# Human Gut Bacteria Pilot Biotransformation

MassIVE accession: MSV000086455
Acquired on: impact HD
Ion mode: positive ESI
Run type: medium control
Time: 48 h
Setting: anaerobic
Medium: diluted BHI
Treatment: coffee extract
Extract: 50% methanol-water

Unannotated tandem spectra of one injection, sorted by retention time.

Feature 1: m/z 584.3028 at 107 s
[584.304, 60%], [528.285, 8%], [527.279, 27%], [439.230, 13%], [438.227, 43%], [431.222, 9%], [430.222, 36%], [410.230, 33%], [325.136, 34%], [284.142, 15%], [268.108, 16%], [260.139, 9%], [171.042, 22%], [156.047, 9%], [155.044, 86%], [147.037, 15%], [127.044, 100%], [70.007, 10%].

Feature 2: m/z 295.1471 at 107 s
[137.038, 6%], [136.035, 100%], [129.060, 3%], [120.036, 3%], [119.004, 16%], [110.024, 4%], [91.002, 13%], [86.043, 3%], [84.027, 3%], [70.007, 3%].

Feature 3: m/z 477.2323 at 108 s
[413.230, 4%], [312.174, 3%], [249.068, 17%], [230.133, 14%], [229.129, 100%], [214.026, 25%], [185.060, 6%], [168.031, 21%], [167.047, 4%], [158.063, 3%], [157.061, 34%], [152.029, 4%], [151.024, 40%], [150.017, 35%], [123.996, 6%], [113.025, 3%], [74.003, 3%], [70.007, 9%].

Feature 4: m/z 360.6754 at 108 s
[337.138, 11%], [289.141, 15%], [251.127, 11%], [244.107, 11%], [235.095, 11%], [226.093, 17%], [199.078, 18%], [181.028, 10%], [176.085, 22%], [166.026, 10%], [156.040, 13%], [129.060, 86%], [116.025, 61%], [110.024, 100%], [86.043, 15%], [84.027, 17%], [83.990, 11%], [70.007, 23%].

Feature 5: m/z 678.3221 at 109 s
[678.323, 77%], [436.194, 16%], [435.191, 65%], [418.183, 13%], [417.179, 48%], [408.197, 10%], [407.194, 35%], [389.183, 19%], [357.200, 8%], [323.102, 14%], [322.099, 81%], [305.090, 7%], [304.086, 46%], [294.102, 7%], [245.109, 12%], [244.106, 100%], [235.058, 29%], [147.038, 12%].

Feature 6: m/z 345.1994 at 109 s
[341.167, 10%], [266.140, 9%], [244.142, 20%], [217.106, 9%], [175.075, 21%], [171.079, 19%], [155.051, 7%], [147.074, 16%], [144.082, 10%], [143.079, 99%], [130.045, 14%], [129.060, 43%], [120.036, 29%], [110.024, 100%], [86.043, 63%], [84.027, 33%], [72.023, 18%], [70.006, 25%].

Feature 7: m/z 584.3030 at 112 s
[584.304, 50%], [527.279, 26%], [439.230, 11%], [438.227, 41%], [431.225, 8%], [430.221, 33%], [410.232, 27%], [325.136, 30%], [284.141, 15%], [268.109, 16%], [260.139, 8%], [256.144, 7%], [171.042, 24%], [156.048, 8%], [155.044, 80%], [147.038, 16%], [127.044, 100%], [70.007, 14%].

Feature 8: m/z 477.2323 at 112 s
[413.231, 4%], [312.175, 4%], [249.067, 21%], [230.133, 13%], [229.129, 100%], [214.026, 27%], [188.006, 4%], [185.060, 8%], [183.116, 4%], [168.031, 23%], [167.047, 4%], [157.061, 38%], [152.029, 3%], [151.025, 40%], [150.017, 34%], [123.995, 7%], [74.003, 3%], [70.007, 8%].

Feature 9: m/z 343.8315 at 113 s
[341.167, 16%], [288.133, 14%], [266.140, 18%], [244.142, 41%], [240.104, 16%], [217.107, 17%], [199.152, 22%], [175.075, 23%], [171.078, 17%], [147.075, 24%], [143.078, 66%], [130.045, 14%], [129.059, 40%], [120.036, 26%], [110.024, 100%], [86.043, 69%], [84.027, 31%], [70.007, 42%].

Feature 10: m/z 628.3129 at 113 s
[628.314, 82%], [626.320, 10%], [385.146, 7%], [344.169, 8%], [315.187, 11%], [315.106, 5%], [314.101, 35%], [245.145, 10%], [244.142, 100%], [238.094, 5%], [226.129, 15%], [189.056, 5%], [171.042, 7%], [155.044, 5%], [147.074, 15%], [129.060, 11%], [104.004, 16%], [70.007, 6%].

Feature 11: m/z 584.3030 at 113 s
[584.304, 51%], [528.283, 8%], [527.280, 25%], [439.231, 10%], [438.227, 44%], [430.222, 35%], [410.231, 27%], [325.136, 31%], [284.141, 15%], [268.108, 18%], [260.139, 11%], [256.144, 9%], [217.092, 13%], [171.042, 23%], [155.044, 81%], [147.038, 16%], [127.044, 100%], [70.007, 15%].

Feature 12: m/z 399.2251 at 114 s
[399.226, 66%], [287.135, 12%], [286.132, 100%], [271.156, 10%], [269.104, 7%], [268.119, 12%], [251.091, 11%], [240.121, 8%], [227.077, 6%], [209.064, 27%], [181.064, 13%], [132.060, 7%], [129.024, 8%], [115.041, 11%], [112.041, 9%], [86.043, 7%], [83.991, 6%], [70.007, 6%].

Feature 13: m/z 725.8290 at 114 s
[725.827, 21%], [673.318, 26%], [645.303, 22%], [644.803, 28%], [616.293, 43%], [564.273, 25%], [563.771, 41%], [512.250, 29%], [511.247, 98%], [455.225, 23%], [454.223, 90%], [357.164, 66%], [244.106, 19%], [187.076, 100%], [155.045, 19%], [145.058, 22%], [145.011, 31%], [126.996, 18%].

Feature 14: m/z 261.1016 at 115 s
[261.101, 11%], [188.076, 5%], [155.044, 29%], [154.036, 48%], [153.029, 5%], [147.006, 7%], [137.037, 7%], [136.035, 87%], [120.037, 6%], [119.004, 14%], [116.941, 5%], [113.025, 17%], [108.005, 8%], [107.001, 100%], [98.926, 8%], [98.010, 15%], [91.002, 11%], [70.007, 13%].

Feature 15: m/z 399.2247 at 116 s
[399.225, 62%], [287.135, 13%], [286.132, 100%], [271.157, 10%], [269.105, 7%], [268.120, 12%], [251.091, 12%], [240.122, 9%], [209.064, 28%], [181.065, 13%], [132.060, 8%], [129.023, 7%], [116.025, 6%], [115.041, 10%], [112.040, 9%], [110.024, 6%], [86.043, 8%], [70.007, 5%].

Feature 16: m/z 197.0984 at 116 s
[197.099, 34%], [180.067, 5%], [169.099, 29%], [155.040, 9%], [154.036, 100%], [153.029, 13%], [150.931, 17%], [141.098, 17%], [137.030, 8%], [134.956, 5%], [132.916, 15%], [124.069, 32%], [120.038, 5%], [100.026, 10%], [98.926, 13%], [98.010, 18%], [72.023, 10%], [70.006, 34%].

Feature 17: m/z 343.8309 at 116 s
[341.168, 15%], [266.140, 14%], [244.142, 48%], [240.102, 18%], [229.129, 14%], [217.105, 15%], [200.109, 12%], [199.151, 30%], [175.081, 15%], [147.074, 21%], [143.078, 20%], [130.044, 14%], [129.059, 39%], [120.037, 25%], [110.024, 100%], [86.043, 76%], [84.027, 34%], [70.007, 29%].

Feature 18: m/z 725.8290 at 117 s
[725.831, 17%], [673.316, 21%], [645.304, 18%], [644.801, 26%], [616.293, 47%], [610.319, 17%], [564.274, 24%], [563.771, 46%], [517.220, 18%], [512.250, 29%], [511.247, 97%], [455.226, 23%], [454.222, 79%], [357.164, 72%], [187.076, 100%], [155.044, 15%], [145.058, 17%], [145.010, 24%].

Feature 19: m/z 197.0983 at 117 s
[197.099, 37%], [180.071, 7%], [169.099, 30%], [155.041, 12%], [154.037, 100%], [153.028, 16%], [152.070, 4%], [150.931, 15%], [141.099, 13%], [137.030, 6%], [132.918, 11%], [126.037, 4%], [124.069, 37%], [100.026, 8%], [98.925, 9%], [98.010, 22%], [72.023, 15%], [70.007, 31%].

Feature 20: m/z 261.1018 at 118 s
[261.102, 12%], [197.098, 10%], [155.044, 26%], [154.036, 47%], [136.034, 99%], [120.036, 23%], [119.005, 15%], [116.941, 17%], [113.025, 16%], [110.024, 11%], [108.005, 7%], [107.001, 100%], [98.925, 23%], [98.010, 18%], [91.002, 16%], [86.043, 13%], [84.027, 13%], [70.006, 17%].

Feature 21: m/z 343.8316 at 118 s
[341.169, 12%], [274.133, 11%], [266.140, 15%], [244.142, 43%], [240.104, 13%], [217.106, 17%], [200.111, 16%], [199.151, 16%], [175.078, 11%], [147.074, 23%], [143.078, 11%], [130.043, 12%], [129.060, 34%], [120.036, 21%], [110.024, 100%], [86.043, 49%], [84.027, 29%], [70.006, 35%].

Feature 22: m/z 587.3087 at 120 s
[587.308, 35%], [585.305, 32%], [584.304, 44%], [438.227, 31%], [430.221, 19%], [414.191, 24%], [410.231, 16%], [325.135, 16%], [316.134, 13%], [268.108, 12%], [244.105, 18%], [218.094, 13%], [217.091, 100%], [171.042, 12%], [163.003, 12%], [155.044, 38%], [129.060, 18%], [127.044, 40%].

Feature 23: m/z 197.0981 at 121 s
[197.099, 40%], [180.068, 6%], [169.099, 30%], [155.041, 8%], [154.037, 100%], [153.028, 18%], [150.930, 9%], [141.099, 14%], [138.026, 4%], [137.030, 5%], [132.916, 9%], [124.069, 41%], [111.980, 5%], [100.027, 7%], [98.925, 7%], [98.010, 22%], [72.023, 8%], [70.006, 38%].

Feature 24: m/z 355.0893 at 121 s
[164.007, 9%], [163.003, 100%], [144.989, 12%], [135.003, 15%], [116.988, 4%].

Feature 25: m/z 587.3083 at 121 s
[587.308, 33%], [585.305, 23%], [584.303, 31%], [438.228, 20%], [430.222, 13%], [415.193, 10%], [414.190, 25%], [410.231, 11%], [325.136, 12%], [316.135, 19%], [244.106, 20%], [218.095, 11%], [217.091, 100%], [171.042, 11%], [163.003, 16%], [155.045, 28%], [129.060, 15%], [127.044, 27%].

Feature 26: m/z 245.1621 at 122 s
[229.086, 5%], [214.060, 8%], [181.065, 7%], [163.004, 21%], [135.002, 8%], [132.060, 8%], [130.023, 6%], [129.060, 15%], [125.027, 6%], [120.037, 12%], [110.023, 15%], [103.005, 6%], [88.986, 5%], [87.047, 7%], [86.043, 100%], [84.027, 49%], [83.990, 7%], [70.007, 11%].

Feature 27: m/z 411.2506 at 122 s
[214.100, 12%], [213.096, 100%], [197.099, 2%], [171.115, 13%], [163.004, 3%], [129.060, 4%], [116.025, 17%], [110.024, 5%], [86.043, 4%], [72.023, 6%], [70.007, 13%].

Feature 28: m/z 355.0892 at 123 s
[164.007, 10%], [163.003, 100%], [144.989, 12%], [135.003, 14%], [116.988, 4%].

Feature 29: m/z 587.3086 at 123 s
[587.307, 39%], [585.304, 29%], [584.303, 39%], [438.227, 24%], [430.223, 15%], [415.191, 13%], [414.190, 50%], [410.231, 15%], [325.135, 14%], [316.134, 30%], [244.106, 30%], [217.091, 100%], [171.042, 13%], [163.004, 25%], [155.044, 38%], [129.059, 16%], [127.043, 33%], [70.007, 12%].

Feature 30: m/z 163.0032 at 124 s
[163.006, 5%], [148.038, 4%], [147.052, 4%], [146.044, 3%], [145.037, 5%], [144.992, 5%], [138.981, 3%], [135.002, 36%], [134.017, 3%], [133.010, 4%], [120.035, 9%], [116.988, 27%], [107.000, 5%], [95.993, 3%], [89.991, 10%], [88.986, 100%], [79.994, 2%], [62.963, 4%].

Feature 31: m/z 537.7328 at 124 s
[468.240, 8%], [450.228, 7%], [440.242, 5%], [361.679, 10%], [361.177, 44%], [360.676, 100%], [355.149, 3%], [337.137, 3%], [312.145, 3%], [303.140, 7%], [289.140, 16%], [253.107, 4%], [251.127, 4%], [163.003, 19%], [129.060, 8%], [116.025, 36%], [110.025, 14%], [70.007, 3%].

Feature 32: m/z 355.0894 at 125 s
[164.007, 9%], [163.003, 100%], [144.989, 11%], [135.003, 14%], [129.060, 2%], [116.988, 4%].

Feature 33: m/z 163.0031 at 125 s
[163.001, 4%], [161.072, 4%], [147.055, 4%], [146.057, 6%], [144.991, 6%], [135.003, 34%], [133.010, 9%], [122.017, 9%], [120.035, 7%], [116.988, 35%], [107.001, 6%], [106.017, 5%], [103.005, 6%], [95.994, 6%], [94.997, 4%], [88.986, 100%], [80.979, 4%], [62.962, 7%].

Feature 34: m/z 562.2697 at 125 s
[562.270, 15%], [449.182, 17%], [348.127, 39%], [316.135, 25%], [296.179, 44%], [249.048, 86%], [215.112, 74%], [215.075, 65%], [201.094, 38%], [198.101, 13%], [197.099, 100%], [187.112, 64%], [187.076, 36%], [173.095, 89%], [163.003, 38%], [142.082, 13%], [86.043, 41%], [72.023, 12%].

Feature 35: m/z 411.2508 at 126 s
[214.099, 11%], [213.096, 100%], [199.114, 2%], [171.115, 12%], [163.004, 3%], [136.034, 3%], [129.060, 3%], [116.025, 19%], [110.024, 4%], [86.043, 3%], [72.023, 4%], [70.007, 12%].

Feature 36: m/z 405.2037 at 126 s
[405.204, 19%], [371.207, 6%], [323.181, 9%], [289.100, 6%], [258.123, 7%], [256.122, 8%], [241.113, 5%], [240.110, 38%], [230.113, 7%], [222.097, 7%], [166.052, 6%], [163.003, 6%], [159.055, 12%], [130.063, 7%], [129.060, 100%], [125.028, 6%], [120.036, 13%], [84.027, 10%].

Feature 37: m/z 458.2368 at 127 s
[444.237, 10%], [373.161, 14%], [369.164, 5%], [245.090, 6%], [245.053, 5%], [242.126, 15%], [240.110, 17%], [239.126, 9%], [225.097, 5%], [204.077, 11%], [203.074, 100%], [183.117, 6%], [163.003, 10%], [131.076, 12%], [129.060, 21%], [86.043, 23%], [84.027, 10%], [70.007, 13%].

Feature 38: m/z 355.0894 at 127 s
[164.007, 8%], [163.003, 100%], [144.989, 11%], [135.003, 14%], [116.988, 4%].

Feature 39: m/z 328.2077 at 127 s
[229.129, 9%], [213.132, 6%], [186.136, 7%], [185.133, 78%], [183.117, 11%], [136.036, 3%], [130.008, 3%], [129.059, 10%], [120.036, 5%], [117.029, 6%], [116.025, 98%], [110.025, 5%], [87.047, 6%], [86.043, 100%], [84.027, 7%], [83.991, 5%], [72.023, 29%], [70.007, 21%].

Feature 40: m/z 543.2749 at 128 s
[374.163, 17%], [373.161, 100%], [356.133, 20%], [276.099, 24%], [259.071, 26%], [258.087, 30%], [244.106, 10%], [241.058, 9%], [227.096, 6%], [226.093, 53%], [203.073, 7%], [198.094, 21%], [163.003, 7%], [155.044, 6%], [143.079, 14%], [115.041, 12%], [86.043, 7%], [70.007, 10%].

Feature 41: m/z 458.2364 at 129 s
[444.239, 10%], [373.161, 14%], [242.126, 14%], [240.110, 16%], [239.126, 9%], [229.130, 7%], [225.097, 5%], [204.077, 9%], [203.074, 100%], [183.117, 5%], [163.004, 8%], [155.045, 10%], [131.076, 12%], [129.060, 23%], [127.044, 10%], [86.043, 26%], [84.027, 10%], [70.007, 17%].

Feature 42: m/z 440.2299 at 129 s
[425.206, 14%], [325.173, 8%], [312.149, 6%], [278.130, 6%], [268.144, 7%], [255.123, 11%], [250.134, 6%], [240.147, 8%], [183.117, 15%], [171.043, 15%], [156.047, 9%], [155.044, 100%], [143.042, 14%], [129.059, 8%], [127.044, 67%], [86.043, 8%], [86.007, 7%], [70.007, 13%].

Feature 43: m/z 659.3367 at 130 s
[659.337, 75%], [644.310, 32%], [643.307, 100%], [512.281, 21%], [390.151, 46%], [384.213, 39%], [373.125, 40%], [355.111, 27%], [329.166, 22%], [276.099, 31%], [259.071, 24%], [258.086, 25%], [243.085, 58%], [171.078, 33%], [163.003, 32%], [155.044, 21%], [132.035, 21%], [129.059, 21%].

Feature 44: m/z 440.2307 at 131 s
[425.206, 14%], [325.172, 7%], [312.150, 6%], [284.106, 5%], [278.129, 5%], [255.123, 11%], [250.132, 7%], [240.147, 8%], [183.117, 14%], [171.042, 16%], [156.047, 9%], [155.044, 100%], [143.042, 12%], [129.060, 6%], [127.044, 72%], [86.043, 8%], [86.007, 7%], [70.007, 12%].

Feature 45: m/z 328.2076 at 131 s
[229.129, 8%], [213.132, 6%], [186.136, 7%], [185.133, 78%], [183.117, 11%], [173.095, 4%], [129.061, 7%], [120.036, 3%], [117.029, 5%], [116.025, 99%], [114.046, 2%], [110.024, 5%], [87.046, 5%], [86.043, 100%], [84.027, 3%], [72.023, 34%], [70.007, 21%].

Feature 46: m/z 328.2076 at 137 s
[229.129, 9%], [213.132, 5%], [186.137, 8%], [185.133, 73%], [183.117, 11%], [157.069, 3%], [136.036, 3%], [129.061, 12%], [120.036, 5%], [117.029, 4%], [116.025, 89%], [112.040, 3%], [110.024, 6%], [87.046, 5%], [86.043, 100%], [84.027, 7%], [72.023, 29%], [70.006, 20%].

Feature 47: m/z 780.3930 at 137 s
[780.393, 100%], [723.371, 7%], [627.318, 5%], [626.314, 14%], [579.295, 5%], [578.292, 15%], [522.272, 6%], [521.268, 21%], [493.272, 5%], [456.239, 14%], [424.211, 5%], [367.186, 4%], [339.188, 4%], [325.135, 6%], [268.108, 6%], [260.102, 7%], [155.044, 16%], [127.043, 11%].

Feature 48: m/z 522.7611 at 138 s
[472.235, 29%], [444.238, 13%], [373.161, 19%], [357.165, 16%], [356.175, 13%], [341.204, 20%], [333.134, 17%], [332.131, 100%], [242.126, 27%], [240.110, 19%], [235.068, 39%], [185.061, 27%], [157.061, 17%], [148.022, 29%], [131.076, 19%], [129.060, 20%], [86.043, 38%], [70.007, 18%].

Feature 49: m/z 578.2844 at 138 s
[514.284, 24%], [428.207, 7%], [377.182, 7%], [376.179, 34%], [375.140, 11%], [358.167, 10%], [350.125, 21%], [332.113, 24%], [312.175, 22%], [268.109, 15%], [267.113, 9%], [259.053, 16%], [230.132, 12%], [229.129, 100%], [203.074, 15%], [185.061, 28%], [175.075, 9%], [120.003, 10%].

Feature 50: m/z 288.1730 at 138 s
[175.075, 18%], [171.079, 5%], [170.063, 2%], [157.060, 4%], [143.079, 14%], [132.061, 3%], [130.063, 4%], [129.060, 62%], [120.036, 3%], [118.041, 25%], [110.023, 3%], [87.046, 6%], [86.043, 100%], [84.027, 4%], [72.023, 20%], [70.007, 3%], [69.011, 4%].

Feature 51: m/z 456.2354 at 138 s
[456.239, 6%], [399.214, 14%], [302.154, 28%], [268.108, 7%], [215.112, 25%], [171.042, 19%], [169.099, 12%], [156.047, 6%], [155.044, 57%], [143.078, 6%], [143.042, 12%], [129.060, 21%], [128.047, 8%], [127.044, 100%], [86.043, 7%], [86.007, 10%], [84.027, 7%], [70.007, 23%].

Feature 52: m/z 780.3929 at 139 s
[780.393, 100%], [723.372, 7%], [626.315, 12%], [578.290, 14%], [521.269, 20%], [456.238, 12%], [424.210, 6%], [357.164, 9%], [325.136, 7%], [268.109, 6%], [260.103, 12%], [244.105, 5%], [215.112, 16%], [187.076, 7%], [171.042, 6%], [155.045, 17%], [129.060, 6%], [127.044, 14%].

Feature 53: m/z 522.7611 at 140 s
[472.235, 28%], [369.201, 34%], [357.165, 99%], [332.131, 100%], [309.139, 24%], [260.102, 23%], [244.106, 28%], [242.126, 27%], [235.068, 41%], [215.112, 48%], [187.077, 77%], [185.060, 26%], [155.044, 78%], [148.022, 31%], [129.060, 36%], [127.044, 53%], [86.043, 43%], [70.007, 25%].

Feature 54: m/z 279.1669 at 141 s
[263.154, 3%], [256.144, 16%], [230.125, 23%], [228.145, 4%], [212.112, 10%], [210.132, 9%], [197.136, 3%], [195.082, 3%], [185.133, 4%], [183.117, 6%], [130.063, 7%], [129.060, 100%], [116.025, 38%], [86.043, 11%], [84.027, 20%], [83.990, 3%], [74.003, 4%], [70.007, 11%].

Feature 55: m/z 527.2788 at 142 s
[358.168, 14%], [357.164, 67%], [245.106, 5%], [244.105, 35%], [215.112, 8%], [188.079, 9%], [187.076, 100%], [171.042, 21%], [156.047, 7%], [155.045, 24%], [143.078, 10%], [143.042, 10%], [129.059, 7%], [128.046, 5%], [127.043, 18%], [86.043, 7%], [86.006, 6%], [70.007, 10%].

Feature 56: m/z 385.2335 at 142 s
[286.157, 68%], [266.104, 37%], [244.142, 95%], [217.106, 36%], [211.117, 36%], [196.030, 35%], [195.047, 36%], [183.117, 100%], [178.017, 23%], [169.099, 23%], [167.047, 48%], [155.054, 31%], [147.074, 40%], [129.060, 35%], [120.036, 23%], [110.024, 69%], [83.991, 27%], [70.007, 67%].

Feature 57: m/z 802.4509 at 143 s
[802.451, 100%], [603.314, 5%], [560.325, 7%], [559.322, 22%], [531.327, 6%], [505.245, 11%], [504.241, 40%], [407.183, 7%], [396.250, 4%], [299.190, 11%], [281.178, 3%], [261.102, 8%], [245.109, 12%], [244.106, 88%], [233.104, 4%], [181.101, 3%], [147.038, 4%], [84.027, 4%].

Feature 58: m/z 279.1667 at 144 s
[263.155, 4%], [256.144, 13%], [230.124, 21%], [221.054, 8%], [212.112, 7%], [210.132, 7%], [185.132, 4%], [183.117, 6%], [130.063, 6%], [129.060, 100%], [120.036, 8%], [116.025, 38%], [110.024, 4%], [86.043, 12%], [84.027, 20%], [83.990, 6%], [72.023, 4%], [70.007, 12%].

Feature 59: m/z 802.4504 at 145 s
[802.451, 100%], [799.382, 5%], [798.880, 5%], [603.312, 6%], [560.324, 8%], [559.321, 22%], [531.328, 6%], [505.244, 12%], [504.241, 41%], [407.183, 7%], [396.251, 5%], [299.190, 12%], [261.102, 8%], [245.108, 12%], [244.106, 97%], [233.104, 4%], [217.091, 7%], [147.038, 5%].

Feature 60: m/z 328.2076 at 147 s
[230.132, 11%], [229.129, 100%], [197.098, 3%], [185.133, 3%], [183.117, 7%], [169.099, 10%], [136.034, 4%], [132.060, 2%], [129.060, 3%], [110.024, 4%], [86.043, 8%], [84.027, 2%], [72.023, 7%], [70.007, 32%].

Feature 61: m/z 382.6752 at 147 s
[264.113, 11%], [259.052, 12%], [245.145, 12%], [244.142, 100%], [226.129, 14%], [217.106, 36%], [196.031, 29%], [195.046, 32%], [185.060, 18%], [178.017, 12%], [167.047, 42%], [147.074, 26%], [130.044, 11%], [129.060, 21%], [110.025, 11%], [102.006, 13%], [84.027, 11%], [70.007, 19%].

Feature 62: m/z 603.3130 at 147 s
[603.313, 22%], [504.241, 7%], [457.237, 2%], [408.187, 2%], [407.184, 9%], [360.181, 5%], [261.102, 6%], [245.108, 13%], [244.106, 100%], [233.104, 7%], [227.078, 5%], [198.100, 3%], [197.099, 21%], [169.099, 14%], [147.038, 15%], [136.035, 9%], [129.060, 2%], [70.007, 5%].

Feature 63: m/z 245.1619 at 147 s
[228.076, 16%], [183.068, 13%], [182.064, 93%], [173.082, 12%], [172.078, 100%], [171.070, 48%], [170.062, 30%], [168.045, 47%], [167.038, 46%], [158.058, 14%], [157.052, 41%], [156.044, 12%], [146.021, 10%], [144.041, 13%], [132.038, 9%], [131.030, 10%], [130.023, 24%], [86.043, 16%].

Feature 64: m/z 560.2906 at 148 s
[442.296, 4%], [330.188, 5%], [329.203, 6%], [232.076, 6%], [231.072, 48%], [230.125, 6%], [218.095, 11%], [217.091, 100%], [204.076, 4%], [203.074, 36%], [199.078, 4%], [185.060, 4%], [157.097, 6%], [155.044, 9%], [129.060, 10%], [127.044, 8%], [86.043, 10%], [70.007, 10%].

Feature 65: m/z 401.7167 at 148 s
[299.190, 26%], [288.184, 25%], [246.121, 24%], [244.106, 56%], [233.103, 16%], [226.093, 17%], [189.092, 30%], [187.077, 18%], [183.117, 18%], [157.061, 28%], [147.038, 31%], [143.078, 19%], [136.035, 34%], [132.060, 44%], [129.060, 100%], [86.043, 30%], [84.027, 28%], [70.007, 29%].

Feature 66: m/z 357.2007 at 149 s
[342.236, 15%], [339.189, 16%], [243.111, 18%], [228.145, 22%], [226.093, 99%], [198.094, 32%], [197.098, 20%], [183.117, 16%], [181.101, 16%], [148.022, 49%], [130.008, 28%], [129.060, 100%], [115.041, 40%], [102.006, 21%], [86.043, 41%], [84.027, 25%], [83.990, 36%], [70.007, 17%].

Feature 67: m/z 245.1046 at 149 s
[228.077, 13%], [183.068, 13%], [182.064, 95%], [173.081, 10%], [172.078, 100%], [171.070, 45%], [170.062, 31%], [168.045, 43%], [167.038, 47%], [158.058, 12%], [157.051, 39%], [156.044, 11%], [146.021, 9%], [144.041, 12%], [132.039, 10%], [131.030, 11%], [130.023, 24%], [86.043, 54%].

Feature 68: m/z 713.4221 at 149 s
[713.422, 82%], [711.372, 33%], [554.299, 21%], [553.297, 66%], [502.247, 14%], [487.253, 26%], [486.251, 100%], [469.225, 10%], [456.239, 17%], [339.189, 28%], [286.157, 9%], [284.105, 11%], [268.108, 9%], [226.093, 72%], [198.094, 12%], [155.044, 10%], [129.060, 11%], [70.007, 9%].

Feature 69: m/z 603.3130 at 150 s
[603.314, 23%], [261.102, 9%], [245.105, 16%], [244.105, 100%], [229.129, 10%], [229.092, 9%], [217.092, 20%], [201.095, 9%], [197.099, 28%], [171.042, 13%], [169.100, 17%], [155.045, 13%], [147.038, 19%], [136.035, 14%], [129.060, 19%], [127.044, 8%], [86.043, 12%], [70.007, 17%].

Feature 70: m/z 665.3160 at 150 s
[663.315, 5%], [645.302, 8%], [463.213, 8%], [436.220, 4%], [435.217, 17%], [366.155, 8%], [301.141, 11%], [300.138, 65%], [244.105, 7%], [230.096, 9%], [229.093, 70%], [207.084, 8%], [204.077, 9%], [203.074, 100%], [201.094, 10%], [136.035, 20%], [86.043, 5%], [70.007, 6%].

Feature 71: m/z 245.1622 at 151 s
[228.077, 18%], [183.067, 18%], [182.064, 92%], [172.078, 79%], [171.070, 41%], [170.061, 26%], [168.046, 45%], [167.038, 38%], [158.058, 21%], [157.051, 46%], [156.044, 15%], [130.022, 26%], [129.060, 16%], [120.036, 35%], [110.025, 17%], [86.043, 100%], [84.027, 29%], [83.990, 23%].

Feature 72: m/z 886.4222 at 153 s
[886.422, 34%], [767.361, 4%], [672.348, 9%], [671.344, 37%], [670.343, 100%], [654.319, 7%], [653.316, 21%], [635.304, 6%], [573.287, 7%], [551.279, 7%], [540.227, 7%], [522.216, 8%], [437.232, 15%], [409.237, 6%], [385.235, 5%], [324.140, 22%], [296.106, 7%], [215.112, 6%].

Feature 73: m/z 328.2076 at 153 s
[244.141, 6%], [231.144, 5%], [230.132, 10%], [229.129, 100%], [215.112, 20%], [197.099, 6%], [185.133, 4%], [183.117, 11%], [171.115, 6%], [169.099, 29%], [129.060, 13%], [120.036, 6%], [110.025, 6%], [98.010, 4%], [86.043, 18%], [84.027, 8%], [72.023, 14%], [70.007, 49%].

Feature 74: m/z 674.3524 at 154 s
[674.354, 2%], [505.244, 5%], [504.241, 20%], [407.184, 6%], [268.145, 6%], [261.102, 9%], [245.108, 13%], [244.106, 100%], [234.107, 2%], [233.104, 14%], [227.077, 3%], [171.079, 3%], [147.038, 10%], [143.078, 3%], [70.007, 3%].
